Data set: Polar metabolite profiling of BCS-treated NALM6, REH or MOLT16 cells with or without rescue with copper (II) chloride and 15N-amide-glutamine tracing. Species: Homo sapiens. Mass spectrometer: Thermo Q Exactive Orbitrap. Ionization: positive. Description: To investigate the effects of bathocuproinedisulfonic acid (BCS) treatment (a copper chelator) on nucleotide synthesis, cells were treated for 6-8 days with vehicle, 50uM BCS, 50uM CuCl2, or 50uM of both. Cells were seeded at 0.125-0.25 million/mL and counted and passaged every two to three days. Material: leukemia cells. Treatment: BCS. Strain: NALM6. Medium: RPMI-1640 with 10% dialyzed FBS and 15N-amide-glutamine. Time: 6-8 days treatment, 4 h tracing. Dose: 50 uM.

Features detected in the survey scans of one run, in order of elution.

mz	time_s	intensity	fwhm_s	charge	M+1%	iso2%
203.062	356	6.7e4	32	-	-	-
270.315	356	5.9e4	17	-	-	-
350.001	358	1.8e5	79	-	-	-
681.477	358	5.9e4	25	-	-	-
288.194	358	5.8e4	13	-	-	-
284.069	359	5.3e5	7	-	-	-
132.098	359	2.1e5	12	-	-	-
130.061	359	1.9e5	54	-	-	-
119.086	359	1.8e5	13	-	-	-
219.057	359	9.5e4	85	-	-	-
447.345	359	5.8e4	25	-	-	-
98.071	361	6.1e5	6	-	-	-
137.082	361	3.7e5	6	-	-	-
151.098	361	2.1e5	6	-	-	-
358.366	361	7.7e4	94	-	-	-
111.092	361	6.9e4	15	-	-	-
252.118	361	6.4e4	15	-	-	-
227.102	362	7.2e4	97	-	-	-
321.015	365	7.6e4	61	-	-	-
277.102	367	1.2e5	25	-	-	-
206.100	368	2.6e5	19	-	-	-
190.071	368	2.2e5	32	-	-	-
164.092	368	2.2e5	20	-	-	-
196.061	368	1.1e5	67	-	-	-
256.175	368	5.7e4	39	-	-	-
283.037	369	2.4e5	62	-	-	-
143.034	369	6.8e4	39	-	-	-
317.133	369	6.5e4	20	-	-	-
506.256	369	5.8e4	45	-	-	-
137.082	371	5.2e5	6	-	-	-
140.082	371	4.8e5	6	-	-	-
112.087	371	4.4e5	6	-	-	-
101.071	371	3.8e5	7	-	-	-
151.098	371	3.4e5	6	-	-	-
97.076	371	3.3e5	6	-	-	-
136.087	371	3.1e5	6	-	-	-
73.076	371	2.8e5	9	-	-	-
309.064	371	2.8e5	6	-	-	-
154.098	371	2.7e5	6	-	-	-
163.098	371	2.5e5	10	-	-	-
110.071	371	2.3e5	6	-	-	-
122.071	371	2.2e5	7	-	-	-
179.093	371	2.1e5	6	-	-	-
138.066	371	1.9e5	20	-	-	-
152.082	371	1.8e5	6	-	-	-
126.066	371	1.8e5	12	-	-	-
170.093	371	1.8e5	10	-	-	-
123.067	371	1.7e5	9	-	-	-
164.082	371	1.7e5	4	-	-	-
149.082	371	1.5e5	19	-	-	-
155.093	371	1.5e5	10	-	-	-
126.103	371	1.5e5	12	-	-	-
139.098	371	1.4e5	18	-	-	-
169.108	371	1.4e5	16	-	-	-
295.048	371	1.4e5	15	-	-	-
138.103	371	1.3e5	13	-	-	-
194.104	371	1.3e5	16	-	-	-
181.109	371	1.3e5	28	-	-	-
176.092	371	1.2e5	34	-	-	-
191.093	371	1.2e5	28	-	-	-
117.066	371	1.1e5	13	-	-	-
153.077	371	1.1e5	12	-	-	-
202.109	371	1.1e5	26	-	-	-
102.066	371	1.0e5	9	-	-	-
128.082	371	1.0e5	20	-	-	-
142.098	371	1.0e5	28	-	-	-
139.087	371	1.0e5	26	-	-	-
299.122	371	9.9e4	26	-	-	-
134.118	371	9.9e4	29	-	-	-
145.097	371	9.8e4	6	-	-	-
159.092	371	9.3e4	23	-	-	-
275.123	371	8.5e4	45	-	-	-
132.081	371	7.9e4	18	-	-	-
294.053	371	7.8e4	10	-	-	-
217.119	371	7.3e4	6	-	-	-
245.113	371	7.0e4	6	-	-	-
198.149	371	6.9e4	95	-	-	-
369.000	371	6.8e4	55	-	-	-
294.115	371	6.4e4	63	-	-	-
154.061	371	6.4e4	12	-	-	-
125.023	371	6.2e4	20	-	-	-
228.123	371	5.8e4	19	-	-	-
335.014	372	4.5e5	56	-	-	-
144.081	372	1.4e5	19	-	-	-
165.114	372	1.0e5	31	-	-	-
168.113	372	1.0e5	23	-	-	-
199.072	372	9.1e4	37	-	-	-
336.325	372	6.3e4	51	-	-	-
486.027	372	6.0e4	29	-	-	-
157.078	372	5.8e4	12	-	-	-
460.976	372	5.8e4	15	-	-	-
290.268	372	5.7e4	23	-	-	-
170.007	374	1.1e5	42	-	-	-
156.079	374	9.9e4	18	-	-	-
172.116	374	7.0e4	55	-	-	-
151.058	374	5.5e4	7	-	-	-
146.060	375	1.9e5	19	-	-	-
170.060	375	5.5e4	10	-	-	-
104.053	377	6.2e5	22	-	-	-
241.064	377	4.8e5	13	-	-	-
